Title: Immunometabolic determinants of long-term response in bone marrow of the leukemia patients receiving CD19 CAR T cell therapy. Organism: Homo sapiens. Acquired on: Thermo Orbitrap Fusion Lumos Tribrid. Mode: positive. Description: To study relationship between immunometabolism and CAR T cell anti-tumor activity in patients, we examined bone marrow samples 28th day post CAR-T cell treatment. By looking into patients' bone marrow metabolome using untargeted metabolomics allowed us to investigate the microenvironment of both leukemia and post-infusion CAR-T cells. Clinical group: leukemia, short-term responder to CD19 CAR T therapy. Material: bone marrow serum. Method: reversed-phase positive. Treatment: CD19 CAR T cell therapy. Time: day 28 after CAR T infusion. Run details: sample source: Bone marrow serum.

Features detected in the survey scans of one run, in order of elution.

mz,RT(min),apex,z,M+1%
733.848,0.94,2.0e6,1,35
929.822,0.94,2.0e6,1,42
801.836,0.94,1.8e6,1,36
895.828,0.94,1.7e6,-,-
963.815,0.94,1.7e6,-,-
971.803,0.94,1.3e6,1,40
1039.789,0.94,9.6e5,1,76
998.310,0.94,9.5e5,2,78
794.349,0.94,8.7e5,2,107
413.267,0.94,7.7e5,-,-
827.841,0.95,2.1e6,-,-
1065.797,0.95,2.0e6,-,-
1020.806,0.95,1.8e6,-,-
835.829,0.95,1.6e6,-,-
869.822,0.95,1.4e6,-,-
1031.802,0.95,1.4e6,-,-
1107.778,0.95,9.7e5,1,65
185.042,0.95,8.8e5,-,-
968.794,0.95,8.7e5,1,64
181.084,0.95,8.6e5,-,-
259.064,0.95,7.9e5,-,-
217.105,0.96,2.7e6,-,-
173.079,0.96,1.9e6,-,-
133.097,0.96,1.8e6,-,-
956.876,0.96,1.6e6,-,-
1133.784,0.96,1.4e6,-,-
616.939,0.96,1.3e6,-,-
226.964,0.96,1.3e6,-,-
1003.134,0.96,1.1e6,3,99
584.986,0.96,8.6e5,-,-
652.973,0.96,8.0e5,-,-
720.960,0.96,7.9e5,-,-
737.860,0.97,3.9e6,-,-
178.287,0.97,3.2e6,-,-
952.151,0.97,3.1e6,-,-
531.014,0.97,2.9e6,-,-
177.061,0.97,2.2e6,-,-
802.964,0.97,2.1e6,-,-
116.071,0.97,2.0e6,-,-
1156.112,0.97,2.0e6,-,-
929.488,0.97,1.9e6,-,-
975.147,0.97,1.8e6,-,-
854.893,0.97,1.8e6,-,-
1156.445,0.97,1.7e6,-,-
516.998,0.97,1.4e6,-,-
821.819,0.97,1.2e6,-,-
1224.435,0.97,1.1e6,-,-
980.473,0.97,1.1e6,-,-
1008.124,0.97,1.1e6,-,-
884.163,0.97,1.1e6,-,-
787.326,0.97,1.1e6,-,-
998.144,0.97,1.0e6,-,-
745.906,0.97,9.7e5,-,-
938.938,0.97,9.4e5,-,-
1184.763,0.97,9.3e5,-,-
1179.111,0.97,8.7e5,-,-
1337.410,0.97,8.3e5,-,-
394.084,0.97,8.3e5,-,-
788.947,0.97,8.0e5,-,-
941.321,0.98,5.6e6,2,61
1280.754,0.98,3.3e6,1,24
327.052,0.98,3.0e6,-,-
1179.275,0.98,2.9e6,-,-
643.365,0.98,2.7e6,2,102
1025.462,0.98,2.7e6,-,-
1254.748,0.98,2.3e6,-,-
1002.800,0.98,2.3e6,-,-
155.079,0.98,2.3e6,-,-
1133.449,0.98,2.3e6,-,-
1093.450,0.98,2.2e6,-,-
922.882,0.98,1.9e6,-,-
1092.767,0.98,1.8e6,1,99
1382.736,0.98,1.8e6,-,-
980.138,0.98,1.8e6,-,-
1088.458,0.98,1.6e6,-,-
1206.761,0.98,1.5e6,-,-
1043.134,0.98,1.4e6,-,-
1116.446,0.98,1.4e6,-,-
1247.263,0.98,1.3e6,-,-
1297.412,0.98,1.3e6,-,-
684.926,0.98,1.3e6,-,-
1315.250,0.98,1.2e6,-,-
1201.436,0.98,1.2e6,-,-
888.888,0.98,1.1e6,-,-
1071.455,0.98,1.1e6,-,-
1189.422,0.98,1.0e6,-,-
1058.851,0.98,9.5e5,-,-
1229.752,0.98,9.5e5,-,-
1275.083,0.98,9.2e5,-,-
1053.784,0.98,8.9e5,-,-
1257.413,0.98,8.6e5,-,-
760.901,0.98,7.9e5,-,-
1269.425,0.98,7.9e5,-,-
1390.721,0.98,7.8e5,-,-
635.378,0.99,6.6e6,-,-
975.314,0.99,5.6e6,2,121
1009.308,0.99,5.4e6,2,64
178.289,0.99,5.4e6,-,-
1212.767,0.99,4.9e6,1,27
1043.301,0.99,4.9e6,2,86
847.327,0.99,4.8e6,2,75
1246.761,0.99,4.8e6,-,-
677.359,0.99,4.5e6,2,61
1077.295,0.99,4.2e6,-,-
1152.768,0.99,4.1e6,1,24
1118.774,0.99,4.1e6,1,33
1314.748,0.99,3.7e6,-,-
1111.289,0.99,3.6e6,2,73
1116.111,0.99,3.6e6,-,-
881.320,0.99,3.6e6,2,100
888.805,0.99,3.5e6,1,36
1065.462,0.99,3.2e6,-,-
997.475,0.99,3.0e6,-,-
1088.125,0.99,2.8e6,-,-
1145.282,0.99,2.8e6,-,-
1048.125,0.99,2.6e6,-,-
1070.787,0.99,2.5e6,-,-
1051.289,0.99,2.2e6,2,97
1213.270,0.99,2.2e6,-,-
1161.436,0.99,2.2e6,-,-
1126.761,0.99,2.1e6,-,-
734.976,0.99,2.1e6,-,-
1348.741,0.99,2.0e6,-,-
1288.742,0.99,2.0e6,-,-
1020.472,0.99,1.9e6,-,-
957.476,0.99,1.9e6,-,-
1119.275,0.99,1.8e6,2,74
1184.099,0.99,1.7e6,-,-
1322.735,0.99,1.7e6,-,-
752.913,0.99,1.6e6,-,-
820.902,0.99,1.6e6,-,-
1187.263,0.99,1.5e6,-,-
1144.099,0.99,1.5e6,-,-
870.951,0.99,1.4e6,-,-
1111.123,0.99,1.3e6,-,-
1274.748,0.99,1.3e6,-,-
1053.448,0.99,1.3e6,-,-
719.340,0.99,1.3e6,-,-
1094.118,0.99,1.3e6,-,-
1071.121,0.99,1.3e6,-,-
313.036,0.99,1.3e6,-,-
1024.862,0.99,1.2e6,-,-
1194.748,0.99,1.2e6,-,-
952.485,0.99,1.1e6,-,-
1450.724,0.99,1.1e6,-,-
201.073,0.99,1.0e6,-,-
1043.468,0.99,9.6e5,-,-
980.804,0.99,9.6e5,-,-
1161.768,0.99,8.8e5,-,-
828.888,0.99,8.3e5,-,-
108.312,0.99,8.1e5,-,-
601.384,1.00,5.4e6,2,45
1084.781,1.00,5.4e6,1,31
169.095,1.00,5.4e6,-,-
191.077,1.00,5.3e6,-,-
820.819,1.00,5.2e6,-,-
711.352,1.00,5.1e6,2,51
779.340,1.00,5.1e6,2,65
745.346,1.00,4.8e6,2,74
574.876,1.00,4.8e6,-,-
752.831,1.00,4.7e6,1,24
684.844,1.00,4.6e6,-,-
1058.774,1.00,4.0e6,1,35
813.333,1.00,3.9e6,2,90
983.301,1.00,3.9e6,2,65
915.314,1.00,3.8e6,2,76
949.308,1.00,3.7e6,2,70
1020.138,1.00,3.7e6,-,-
616.857,1.00,2.8e6,-,-
1220.755,1.00,2.7e6,1,34
1017.295,1.00,2.6e6,2,87
609.371,1.00,2.6e6,2,75
393.083,1.00,2.6e6,-,-
1024.780,1.00,2.3e6,1,93
1138.774,1.00,2.3e6,-,-
532.895,1.00,2.2e6,-,-
666.989,1.00,2.2e6,-,-
599.002,1.00,2.1e6,-,-
567.390,1.00,2.1e6,-,-
1076.112,1.00,2.0e6,-,-
1229.423,1.00,1.9e6,-,-
1085.282,1.00,1.8e6,2,93
463.027,1.00,1.7e6,-,-
1281.258,1.00,1.5e6,-,-
1121.436,1.00,1.5e6,-,-
516.875,1.00,1.3e6,-,-
855.313,1.00,1.3e6,-,-
100.758,1.00,1.3e6,-,-
1424.718,1.00,1.2e6,-,-
1030.788,1.00,1.2e6,-,-
1356.729,1.00,1.1e6,-,-
575.377,1.00,1.0e6,-,-
1330.723,1.00,9.8e5,-,-
380.899,1.00,9.8e5,-,-
1166.761,1.00,9.7e5,-,-
310.913,1.01,5.2e6,-,-
174.938,1.01,3.1e6,-,-
258.899,1.01,1.7e6,-,-
462.862,1.01,1.5e6,-,-
257.162,1.01,1.3e6,-,-
394.874,1.01,1.3e6,-,-
171.063,1.01,1.0e6,-,-
833.824,1.01,6.3e6,-,-
799.831,1.01,6.3e6,-,-
901.811,1.01,5.2e6,-,-
739.831,1.01,5.0e6,-,-
867.817,1.01,5.0e6,-,-
794.815,1.01,5.0e6,-,-
219.083,1.01,4.3e6,-,-
1032.771,1.01,4.2e6,-,-
802.802,1.01,3.5e6,-,-
197.101,1.01,3.5e6,-,-
930.789,1.01,2.9e6,-,-
938.776,1.01,2.9e6,-,-
178.059,1.01,2.6e6,-,-
862.802,1.01,2.3e6,-,-
870.789,1.01,2.0e6,-,-
192.074,1.01,1.8e6,-,-
161.128,1.01,1.6e6,-,-
135.003,1.01,1.1e6,-,-
189.160,1.02,3.7e6,-,-
200.041,1.02,3.6e6,-,-
120.003,1.02,3.4e6,-,-
214.056,1.02,2.3e6,-,-
134.019,1.03,6.4e6,-,-
156.077,1.03,6.3e6,-,-
177.025,1.03,3.5e6,-,-
263.013,1.03,2.3e6,-,-
306.977,1.03,2.0e6,-,-
284.995,1.03,2.0e6,-,-
256.821,1.04,6.7e6,-,-
254.824,1.04,5.2e6,-,-
151.048,1.04,4.5e6,-,-
169.986,1.04,3.8e6,-,-
152.032,1.04,3.7e6,-,-
258.818,1.04,3.6e6,-,-
372.738,1.04,3.6e6,-,-
364.916,1.04,3.5e6,-,-
306.958,1.04,3.4e6,-,-
219.026,1.04,3.3e6,-,-
366.913,1.04,3.2e6,-,-
207.014,1.04,2.9e6,-,-
198.862,1.04,2.9e6,-,-
308.955,1.04,2.8e6,-,-
482.830,1.04,2.7e6,-,-
424.872,1.04,2.5e6,-,-
196.865,1.04,2.2e6,-,-
540.792,1.04,2.0e6,-,-
484.827,1.04,1.4e6,-,-
143.988,1.04,1.2e6,-,-
260.074,1.04,1.1e6,-,-
164.029,1.05,3.3e6,-,-
120.065,1.05,2.5e6,1,5
132.065,1.05,1.5e6,-,-
148.060,1.06,4.0e6,-,-
227.125,1.06,3.0e6,-,-
318.970,1.06,2.6e6,-,-
376.928,1.06,1.6e6,1,11
192.024,1.06,1.4e6,-,-
220.067,1.06,1.3e6,-,-
214.006,1.06,1.2e6,-,-
127.039,1.06,1.1e6,-,-
170.042,1.06,1.0e6,-,-
616.947,1.06,8.6e5,-,-
271.965,1.06,8.1e5,-,-
163.109,1.06,7.7e5,-,-
261.011,1.07,5.0e6,1,8
325.112,1.07,3.5e6,1,15
176.103,1.07,3.2e6,-,-
198.085,1.07,3.2e6,1,6
159.076,1.07,2.7e6,-,-
145.049,1.07,1.9e6,-,-
320.967,1.07,1.8e6,-,-
499.033,1.07,1.8e6,1,15
316.111,1.07,1.2e6,-,-
405.050,1.07,1.2e6,-,-
280.092,1.08,3.5e6,1,9
205.068,1.08,3.1e6,-,-
441.074,1.08,1.7e6,1,14
198.097,1.08,1.4e6,-,-
338.050,1.08,8.4e5,-,-
119.089,1.09,4.0e6,1,8
252.107,1.09,1.5e6,-,-
274.089,1.09,1.5e6,-,-
121.072,1.09,1.2e6,-,-
140.068,1.10,3.4e6,-,-
309.129,1.10,2.2e6,1,15
203.150,1.10,2.1e6,1,9
160.097,1.10,1.2e6,1,9
331.111,1.10,1.1e6,1,14
173.030,1.10,9.3e5,-,-
116.070,1.12,3.7e6,-,-
181.008,1.12,8.9e5,-,-
141.066,1.13,4.6e6,1,6
276.119,1.15,2.6e6,1,10
268.246,1.15,1.5e6,-,-
140.071,1.15,1.1e6,-,-
298.101,1.15,1.1e6,1,16
153.127,1.15,8.1e5,-,-
374.099,1.15,7.9e5,-,-
160.034,1.16,2.6e6,1,5
143.082,1.16,1.4e6,1,7
143.081,1.17,1.7e6,1,5
141.066,1.18,1.9e6,-,-
171.076,1.18,1.7e6,1,8
215.053,1.18,1.0e6,-,-
132.077,1.18,8.3e5,-,-
116.107,1.19,1.6e6,-,-
131.081,1.19,9.1e5,-,-
365.105,1.20,4.6e6,1,13
110.060,1.20,2.2e6,-,-
355.070,1.21,5.6e6,1,27
372.102,1.21,5.1e6,-,-
373.098,1.21,3.0e6,-,-
175.108,1.22,9.0e5,-,-
287.197,1.23,5.5e6,1,16
229.118,1.23,3.0e6,1,12
159.063,1.27,3.5e6,1,4
146.081,1.27,1.2e6,-,-
130.050,1.27,1.1e6,-,-
113.964,1.27,8.7e5,-,-
118.086,1.28,8.9e5,-,-
145.049,1.28,8.6e5,-,-
126.136,1.29,1.6e6,-,-
188.128,1.30,1.1e6,-,-
212.103,1.30,1.0e6,-,-
140.982,1.30,8.6e5,-,-
141.959,1.31,1.8e6,1,5
203.139,1.31,1.4e6,-,-
137.987,1.31,1.1e6,-,-
125.986,1.31,8.7e5,-,-
138.986,1.33,1.1e6,-,-
113.964,1.33,1.0e6,-,-
217.130,1.36,2.7e6,-,-
170.100,1.37,4.4e6,1,4
438.322,1.37,3.1e6,1,19
414.342,1.37,1.5e6,-,-
420.312,1.37,1.2e6,-,-
335.175,1.37,1.2e6,-,-
178.288,1.37,1.2e6,-,-
317.212,1.37,1.1e6,-,-
482.286,1.37,1.1e6,-,-
460.304,1.37,1.0e6,-,-
429.306,1.37,1.0e6,-,-
313.193,1.37,9.2e5,-,-
146.027,1.37,8.1e5,-,-
430.272,1.38,1.5e6,-,-
412.261,1.38,7.8e5,1,23
140.068,1.39,1.6e6,-,-
217.155,1.40,1.7e6,-,-
269.125,1.40,1.3e6,-,-
162.050,1.40,7.9e5,-,-
192.033,1.41,2.5e6,1,9
203.139,1.41,1.5e6,-,-
125.987,1.41,9.5e5,-,-
153.127,1.41,8.1e5,-,-
186.113,1.42,6.2e6,1,8
226.082,1.42,1.1e6,-,-
219.098,1.43,2.7e6,1,9
181.053,1.43,1.9e6,-,-
189.073,1.43,1.9e6,-,-
223.064,1.43,1.3e6,-,-
113.964,1.43,1.3e6,-,-
128.951,1.43,8.7e5,-,-
203.035,1.43,8.2e5,-,-
114.066,1.43,7.9e5,-,-
245.077,1.44,4.9e6,1,11
209.056,1.44,2.7e6,-,-
189.123,1.44,2.5e6,1,12
155.045,1.44,1.2e6,-,-
144.961,1.44,8.0e5,-,-
179.045,1.44,8.0e5,-,-
148.097,1.45,5.7e6,1,6
140.982,1.45,1.3e6,-,-
125.986,1.45,1.2e6,-,-
192.159,1.45,1.1e6,-,-
145.049,1.45,8.4e5,-,-
158.961,1.46,4.7e6,-,-
116.966,1.46,4.4e6,-,-
141.959,1.46,2.6e6,-,-
167.977,1.46,2.0e6,1,4
137.987,1.46,1.6e6,-,-
138.986,1.46,1.5e6,-,-
158.003,1.46,1.3e6,-,-
186.956,1.46,1.3e6,-,-
135.945,1.46,8.0e5,-,-
269.074,1.47,1.7e6,-,-
114.091,1.47,9.9e5,-,-
212.004,1.47,9.3e5,-,-
247.092,1.47,8.4e5,-,-
444.997,1.48,1.9e6,-,-
267.952,1.48,1.3e6,-,-
434.968,1.48,1.1e6,-,-
283.042,1.48,9.4e5,-,-
270.999,1.48,7.7e5,-,-
191.018,1.49,4.9e6,-,-
170.032,1.49,4.4e6,-,-
266.984,1.49,4.2e6,1,7
390.983,1.49,3.9e6,-,-
398.991,1.49,3.6e6,1,18
